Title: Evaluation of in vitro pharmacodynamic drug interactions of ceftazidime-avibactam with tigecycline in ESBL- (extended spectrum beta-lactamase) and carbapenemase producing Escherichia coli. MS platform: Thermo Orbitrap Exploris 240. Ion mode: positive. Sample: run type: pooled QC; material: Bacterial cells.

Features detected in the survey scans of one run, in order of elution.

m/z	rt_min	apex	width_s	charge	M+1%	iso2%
228.417	7.34	6.0e5	18	-	-	-
338.171	7.35	2.5e6	6	-	-	-
303.202	7.35	6.9e5	6	-	-	-
283.126	7.37	2.5e6	7	1	17	-
183.113	7.37	1.6e6	10	-	-	-
410.203	7.37	1.4e6	6	1	22	-
173.092	7.37	1.3e6	6	-	-	-
428.214	7.37	1.2e6	6	1	28	-
90.055	7.37	1.2e6	43	-	-	-
385.219	7.37	8.6e5	6	-	-	-
175.090	7.37	8.6e5	6	-	-	-
274.176	7.37	6.2e5	10	-	-	-
331.208	7.38	1.1e6	5	-	-	-
373.208	7.38	7.0e5	7	-	-	-
353.182	7.38	5.7e5	11	-	-	-
458.191	7.38	5.2e5	6	-	-	-
409.171	7.40	2.3e6	6	1	19	-
330.059	7.40	2.3e6	5	-	-	-
197.128	7.40	2.1e6	7	-	-	-
404.179	7.40	1.5e6	5	1	22	-
499.214	7.40	5.8e5	5	-	-	-
347.171	7.40	5.7e5	4	-	-	-
461.260	7.40	5.2e5	9	-	-	-
471.256	7.41	2.6e6	13	1	24	12
526.323	7.41	1.8e6	11	1	31	-
242.150	7.41	8.6e5	6	-	-	-
500.355	7.41	8.0e5	6	1	27	-
506.333	7.41	6.2e5	6	1	37	-
225.123	7.41	6.2e5	9	-	-	-
401.287	7.43	2.5e6	6	1	23	-
371.229	7.43	2.0e6	6	1	20	-
493.238	7.43	1.2e6	12	1	25	-
387.139	7.43	8.7e5	5	-	-	-
454.302	7.43	8.4e5	16	1	34	-
452.213	7.43	7.3e5	7	-	-	-
154.086	7.43	5.9e5	18	-	-	-
460.313	7.44	4.3e6	6	1	24	4
312.153	7.44	3.0e6	5	1	14	-
299.100	7.44	2.6e6	5	1	11	8
502.287	7.44	1.0e6	5	1	27	-
373.281	7.44	6.3e5	23	-	-	-
552.302	7.44	5.0e5	3	-	-	-
581.328	7.46	3.1e6	4	1	31	-
509.211	7.46	2.8e6	5	1	23	-
376.127	7.46	2.3e6	5	-	-	-
489.303	7.46	1.7e6	4	-	-	-
143.081	7.46	1.1e6	7	-	-	-
271.153	7.46	9.7e5	4	-	-	-
565.237	7.46	8.5e5	4	-	-	-
420.200	7.46	6.0e5	5	-	-	-
425.180	7.46	5.8e5	6	-	-	-
629.329	7.46	5.3e5	4	-	-	-
339.174	7.46	5.3e5	5	-	-	-
452.190	7.47	2.5e6	6	1	19	11
400.207	7.47	1.6e6	6	1	22	-
74.060	7.47	1.4e6	6	-	-	-
219.141	7.47	1.1e6	7	-	-	-
221.138	7.47	9.7e5	6	-	-	-
291.074	7.47	7.4e5	4	-	-	-
396.164	7.47	6.7e5	4	-	-	-
650.290	7.47	6.1e5	8	-	-	-
438.174	7.47	6.0e5	5	-	-	-
498.268	7.47	5.0e5	4	-	-	-
513.172	7.49	5.2e6	3	1	19	15
183.113	7.49	5.0e6	5	1	9	-
622.164	7.49	2.7e6	3	-	-	-
366.082	7.49	2.4e6	4	-	-	-
483.161	7.49	1.5e6	3	-	-	-
220.131	7.49	8.8e5	7	-	-	-
219.128	7.49	7.4e5	4	-	-	-
535.154	7.49	6.5e5	3	-	-	-
293.163	7.49	6.2e5	5	-	-	-
383.100	7.49	5.5e5	6	-	-	-
507.211	7.49	5.3e5	5	1	34	-
585.112	7.49	5.2e5	4	-	-	-
346.197	7.51	1.8e6	6	1	12	-
265.035	7.51	1.4e6	5	-	-	-
521.117	7.51	1.4e6	3	-	-	-
490.146	7.51	6.1e5	7	-	-	-
514.075	7.52	8.0e5	5	1	23	22
714.190	7.52	6.4e5	4	1	26	38
150.058	7.54	4.4e6	6	-	-	-
323.057	7.54	2.8e6	6	1	13	8
188.101	7.54	2.7e6	11	1	3	-
147.044	7.54	1.7e6	11	-	-	-
123.044	7.54	1.7e6	11	1	9	-
433.219	7.54	1.2e6	6	1	19	-
119.049	7.54	1.1e6	11	1	10	-
210.064	7.54	1.1e6	5	-	-	-
171.075	7.54	7.5e5	11	-	-	-
420.153	7.55	4.5e6	6	1	20	7
333.084	7.55	1.8e6	4	1	17	8
440.166	7.55	1.8e6	5	1	21	-
555.133	7.55	1.4e6	5	1	24	-
458.108	7.55	1.2e6	6	1	21	14
62.060	7.55	9.8e5	10	-	-	-
284.100	7.55	8.6e5	6	-	-	-
371.040	7.55	7.1e5	5	1	18	-
297.048	7.55	5.5e5	5	-	-	-
335.004	7.57	4.9e6	6	1	11	13
382.137	7.57	4.0e6	5	1	15	6
259.092	7.57	2.3e6	6	1	10	-
517.177	7.57	8.7e5	5	1	22	-
420.093	7.57	8.3e5	6	-	-	-
593.089	7.57	6.7e5	6	1	26	-
477.022	7.57	5.4e5	6	1	26	25
372.960	7.58	1.6e6	6	1	12	27
104.070	7.60	3.1e6	7	1	5	-
87.044	7.60	1.0e6	5	-	-	-
86.060	7.60	9.1e5	6	-	-	-
239.154	7.61	1.7e6	4	-	-	-
570.324	7.61	1.5e6	6	1	25	-
122.924	7.61	8.6e5	7	-	-	-
439.243	7.61	6.5e5	6	1	21	-
379.007	7.61	6.4e5	6	1	18	26
247.129	7.61	5.9e5	6	-	-	-
281.101	7.63	4.9e6	4	1	8	5
292.117	7.63	2.7e6	4	-	-	-
164.092	7.63	1.6e6	4	-	-	-
400.201	7.63	1.3e6	4	1	18	-
445.221	7.63	1.2e6	6	1	26	-
473.227	7.63	9.8e5	5	1	22	-
304.117	7.63	8.8e5	3	-	-	-
329.030	7.63	7.8e5	7	-	-	-
612.334	7.63	7.5e5	22	1	28	-
254.161	7.63	7.3e5	5	-	-	-
146.081	7.63	6.3e5	5	-	-	-
265.035	7.64	1.8e6	5	1	10	15
120.081	7.68	1.6e6	30	-	-	-
338.171	7.68	6.9e5	6	1	20	-
233.149	7.69	5.1e6	5	1	10	-
471.256	7.69	5.7e5	9	1	25	-
327.017	7.71	6.0e5	7	-	-	-
371.229	7.71	5.1e5	6	-	-	-
289.062	7.72	3.6e6	4	-	-	-
509.211	7.72	1.4e6	5	1	22	-
404.169	7.72	1.1e6	5	1	20	-
397.221	7.72	5.2e5	11	-	-	-
366.213	7.74	4.2e6	24	-	-	-
420.153	7.74	2.8e6	6	1	18	6
303.202	7.74	1.4e6	8	1	13	-
592.248	7.74	1.1e6	10	1	27	-
571.265	7.74	1.1e6	8	1	31	-
411.236	7.74	9.2e5	8	1	22	-
273.088	7.74	8.3e5	5	-	-	-
500.355	7.74	7.8e5	7	1	30	-
593.341	7.74	5.9e5	9	1	39	-
589.366	7.74	5.6e5	8	1	35	-
438.174	7.74	5.3e5	6	-	-	-
328.127	7.75	2.3e6	6	1	11	7
447.244	7.75	9.8e5	6	1	19	-
257.090	7.75	6.1e5	7	-	-	-
404.179	7.75	5.0e5	6	1	18	26
225.098	7.77	4.0e6	6	1	9	-
173.128	7.77	2.3e6	6	1	6	-
201.123	7.77	1.5e6	7	-	-	-
400.208	7.78	1.4e6	8	1	18	-
277.085	7.78	1.1e6	6	-	-	-
215.127	7.78	1.0e6	5	-	-	-
462.198	7.78	8.9e5	6	1	16	-
554.292	7.78	8.8e5	13	1	26	-
300.203	7.78	7.3e5	7	1	17	-
116.068	7.78	5.6e5	21	-	-	-
199.108	7.80	1.9e6	6	1	10	-
555.386	7.80	1.7e6	11	1	37	8
143.081	7.80	9.8e5	7	-	-	-
173.092	7.80	7.9e5	6	-	-	-
272.197	7.81	2.2e6	9	1	15	-
259.153	7.81	9.3e5	6	-	-	-
284.100	7.83	3.1e6	6	1	10	6
268.126	7.83	8.5e5	6	-	-	-
570.324	7.84	4.8e6	8	1	26	-
405.213	7.84	4.1e6	14	1	22	3
436.216	7.84	3.4e6	6	1	20	-
246.145	7.84	1.9e6	6	1	11	-
364.198	7.84	7.8e5	11	1	17	9
424.208	7.84	6.5e5	6	-	-	-
157.097	7.84	6.3e5	6	-	-	-
608.279	7.84	5.4e5	12	1	35	-
379.137	7.84	5.2e5	5	-	-	-
129.102	7.84	5.1e5	6	-	-	-
230.150	7.86	4.5e6	6	1	13	-
359.265	7.86	4.4e6	14	1	18	2
341.182	7.86	2.1e6	6	1	15	-
271.153	7.86	6.4e5	5	-	-	-
182.081	7.87	3.1e6	19	-	-	-
302.171	7.87	1.1e6	5	1	14	-
227.655	7.87	8.4e5	21	-	-	-
521.248	7.87	8.2e5	10	1	29	-
367.217	7.87	8.1e5	24	-	-	-
455.305	7.87	6.6e5	12	-	-	-
778.408	7.89	6.4e5	13	1	58	-
398.168	7.90	3.5e6	6	1	19	9
428.214	7.90	1.9e6	6	1	19	-
572.328	7.90	5.7e5	7	1	29	-
412.182	7.90	5.1e5	6	-	-	-
90.055	7.92	8.3e5	11	-	-	-
719.418	7.92	7.3e5	5	1	38	-
213.160	7.92	6.5e5	7	-	-	-
260.160	7.92	6.2e5	7	-	-	-
546.313	7.94	1.5e6	5	1	24	-
143.118	7.94	7.7e5	7	-	-	-
116.068	7.94	5.5e5	7	-	-	-
550.334	7.95	6.8e5	7	1	22	-
598.330	7.97	1.3e6	9	1	26	12
378.169	7.97	7.3e5	5	1	20	16
454.302	7.98	2.6e6	18	-	-	-
879.455	7.98	1.4e6	9	1	42	17
336.159	7.98	1.3e6	9	1	12	-
320.181	7.98	1.2e6	9	-	-	-
387.271	7.98	7.0e5	7	1	18	-
206.102	7.98	6.7e5	6	-	-	-
352.153	7.98	6.2e5	10	-	-	-
175.108	8.00	4.8e6	4	1	7	-
279.137	8.00	3.9e6	7	1	12	6
357.213	8.00	3.5e6	8	1	18	-
290.171	8.00	2.6e6	5	1	14	-
535.250	8.00	2.6e6	6	1	21	-
277.118	8.00	2.1e6	5	1	17	-
129.102	8.00	7.8e5	5	-	-	-
674.350	8.00	7.1e5	8	1	34	-
346.197	8.00	5.1e5	4	-	-	-
243.134	8.01	5.4e6	6	1	11	-
150.058	8.01	4.1e6	7	-	-	-
70.064	8.01	9.7e5	4	-	-	-
385.219	8.01	6.5e5	6	-	-	-
424.207	8.01	5.2e5	4	1	23	-
229.118	8.01	5.2e5	7	1	22	-
344.145	8.01	5.2e5	6	-	-	-
217.082	8.03	2.7e6	6	-	-	-
192.086	8.03	8.6e5	13	-	-	-
385.124	8.03	8.6e5	4	1	18	-
711.069	8.04	8.1e5	10	1	12	105
285.047	8.04	7.5e5	11	-	-	-
715.063	8.04	6.7e5	11	1	11	61
340.047	8.04	6.3e5	11	-	-	-
283.050	8.04	5.0e5	10	-	-	-
338.050	8.06	7.8e5	11	-	-	-
277.085	8.12	1.5e6	7	1	10	-
305.134	8.12	1.4e6	6	1	12	-
186.124	8.12	7.3e5	4	-	-	-
359.265	8.15	6.8e5	6	1	17	-
185.092	8.15	4.9e5	6	-	-	-
130.050	8.17	1.2e6	10	1	6	-
253.118	8.17	1.2e6	6	1	15	-
257.149	8.17	5.3e5	13	1	13	-
186.124	8.18	3.1e6	5	1	8	-
279.137	8.18	2.9e6	6	-	-	-
269.161	8.18	2.3e6	5	1	12	13
249.090	8.18	9.6e5	5	1	12	-
401.287	8.18	6.8e5	6	1	21	-
169.097	8.18	5.0e5	6	-	-	-
116.070	8.23	5.1e6	5	-	-	-
174.014	8.24	2.5e6	6	-	-	-
309.988	8.24	1.3e6	6	1	6	-
162.998	8.24	9.9e5	5	-	-	-
64.016	8.24	9.6e5	3	-	-	-
263.097	8.24	8.8e5	6	1	9	-
184.979	8.24	7.7e5	4	-	-	-
252.967	8.24	6.7e5	3	-	-	-
299.959	8.24	5.9e5	5	-	-	-
760.820	8.26	2.9e6	7	1	15	30
750.792	8.26	1.4e6	7	-	-	-
296.009	8.26	1.3e6	7	1	8	-
684.801	8.26	1.2e6	8	-	-	-
818.779	8.26	1.0e6	7	1	17	60
752.789	8.26	9.6e5	7	-	-	-
886.766	8.26	6.3e5	7	1	31	58
217.926	8.26	5.4e5	12	-	-	-
624.846	8.28	5.3e6	7	1	11	34
692.833	8.28	4.0e6	7	1	12	31
294.938	8.28	3.6e6	7	-	-	-
770.849	8.28	2.8e6	7	1	15	6
828.808	8.28	1.8e6	7	1	24	32
838.836	8.28	1.7e6	7	1	17	11
64.016	8.28	1.6e6	12	-	-	-
616.814	8.28	1.5e6	8	1	9	-
896.795	8.28	6.3e5	7	1	32	28
702.862	8.29	4.6e6	7	1	11	6
176.066	8.29	1.3e6	8	-	-	-
284.910	8.29	1.2e6	9	-	-	-
160.034	8.31	2.9e6	9	1	7	-
682.804	8.31	1.8e6	8	1	10	-
162.050	8.31	1.1e6	8	-	-	-
226.944	8.31	6.5e5	6	-	-	-
312.040	8.31	5.1e5	7	-	-	-
410.856	8.34	4.4e6	10	1	6	70
478.843	8.34	3.3e6	9	-	-	-
546.830	8.34	3.0e6	9	1	7	59
614.817	8.34	2.5e6	8	-	-	-
480.840	8.34	1.9e6	10	1	6	19
395.077	8.34	1.2e6	6	1	12	-
463.065	8.34	6.4e5	6	-	-	-
740.763	8.34	6.3e5	9	-	-	-
742.760	8.34	6.1e5	9	-	-	-
342.868	8.35	2.2e6	11	-	-	-
468.814	8.35	1.8e6	6	-	-	-
536.801	8.35	1.6e6	6	-	-	-
327.090	8.35	1.6e6	7	1	13	-
344.865	8.35	1.5e6	6	-	-	-
538.798	8.35	1.5e6	5	-	-	-
604.788	8.35	1.2e6	10	-	-	-
606.786	8.35	1.1e6	10	-	-	-
672.776	8.35	8.6e5	9	-	-	-
674.773	8.35	7.8e5	9	-	-	-
664.744	8.35	7.5e5	6	-	-	-
662.747	8.35	6.2e5	6	-	-	-
373.095	8.35	5.7e5	6	-	-	-
732.731	8.35	5.6e5	5	-	-	-
513.238	8.35	5.0e5	6	-	-	-
206.894	8.37	2.9e6	7	-	-	-
400.827	8.37	2.5e6	7	1	4	96
392.795	8.37	1.8e6	7	-	-	-
390.798	8.37	1.7e6	6	-	-	-
470.811	8.37	1.6e6	6	1	7	30
460.783	8.37	1.5e6	6	-	-	-
528.770	8.37	1.1e6	6	-	-	-
445.250	8.37	1.1e6	5	1	15	-
518.741	8.37	1.1e6	6	-	-	-
458.786	8.37	1.1e6	6	-	-	-
332.840	8.37	1.0e6	6	-	-	-
596.757	8.37	9.7e5	6	-	-	-
526.773	8.37	9.5e5	6	-	-	-
334.837	8.37	9.5e5	7	-	-	-
423.269	8.37	9.0e5	6	1	22	-
586.728	8.37	7.9e5	6	-	-	-
404.821	8.37	7.8e5	7	-	-	-
462.780	8.37	7.4e5	6	-	-	-
479.235	8.37	7.1e5	5	1	21	-
594.760	8.37	7.0e5	6	-	-	-
520.738	8.37	6.5e5	6	-	-	-
457.253	8.37	6.5e5	6	1	24	-
654.715	8.37	6.2e5	5	-	-	-
530.767	8.37	6.1e5	6	-	-	-
274.881	8.37	5.9e5	8	-	-	-
588.725	8.37	5.9e5	5	-	-	-
578.696	8.37	5.8e5	6	-	-	-
148.935	8.37	5.8e5	14	-	-	-
644.686	8.37	5.0e5	5	-	-	-
305.108	8.38	3.7e6	8	1	13	-
208.891	8.38	1.9e6	7	-	-	-
385.049	8.38	1.4e6	7	1	11	33
450.754	8.38	1.1e6	6	-	-	-
324.808	8.38	1.1e6	7	-	-	-
198.862	8.38	1.1e6	7	-	-	-
440.725	8.38	9.1e5	6	-	-	-
316.776	8.38	9.0e5	7	-	-	-
322.811	8.38	9.0e5	7	-	-	-
382.766	8.38	8.5e5	6	-	-	-
394.792	8.38	8.1e5	7	-	-	-
508.712	8.38	7.9e5	7	-	-	-
452.751	8.38	7.2e5	7	-	-	-
442.722	8.38	7.0e5	7	-	-	-
576.699	8.38	6.4e5	5	-	-	-
448.757	8.38	6.4e5	7	-	-	-
516.744	8.38	6.2e5	6	-	-	-
380.769	8.38	6.1e5	6	-	-	-
258.818	8.38	5.8e5	7	-	-	-
384.763	8.38	5.7e5	6	-	-	-
252.132	8.38	5.6e5	7	-	-	-
326.805	8.38	5.6e5	7	-	-	-
498.683	8.38	5.3e5	6	-	-	-
510.709	8.38	5.1e5	7	-	-	-
438.728	8.38	5.1e5	6	-	-	-
314.779	8.40	1.3e6	7	-	-	-
430.696	8.40	1.1e6	7	-	-	-
432.693	8.40	1.0e6	7	-	-	-
256.821	8.40	9.2e5	7	-	-	-
196.865	8.40	8.9e5	7	-	-	-
363.067	8.40	8.0e5	8	1	13	35
312.782	8.40	8.0e5	7	-	-	-
254.823	8.40	7.7e5	6	-	-	-
490.652	8.40	5.4e5	7	-	-	-
434.690	8.40	5.4e5	7	-	-	-
443.007	8.40	5.3e5	6	-	-	-
500.680	8.40	5.2e5	6	-	-	-
488.655	8.40	5.1e5	7	-	-	-
118.086	8.43	4.5e6	12	-	-	-
70.065	8.43	3.7e6	11	-	-	-
230.150	8.45	3.4e6	11	1	10	-
86.096	8.45	3.1e6	10	-	-	-
166.086	8.45	3.1e6	10	-	-	-
72.081	8.45	2.7e6	5	-	-	-
242.150	8.46	8.7e5	9	1	13	-
435.271	8.46	7.9e5	9	1	25	-
247.108	8.48	7.7e5	4	-	-	-
321.056	8.48	5.8e5	6	-	-	-
263.098	8.49	2.3e6	12	1	11	-
313.124	8.49	1.2e6	9	1	15	-
352.153	8.49	6.3e5	6	1	15	-
86.096	8.51	3.7e6	4	-	-	-
166.086	8.51	3.7e6	4	-	-	-
261.045	8.51	8.7e5	6	-	-	-
331.085	8.51	8.5e5	10	1	14	-
320.119	8.52	1.0e6	8	1	13	-
401.177	8.52	9.0e5	7	1	17	-
291.092	8.52	7.2e5	10	1	13	-
242.186	8.52	5.6e5	40	-	-	-
298.137	8.54	2.6e6	8	1	13	-
379.195	8.54	2.1e6	7	1	20	-
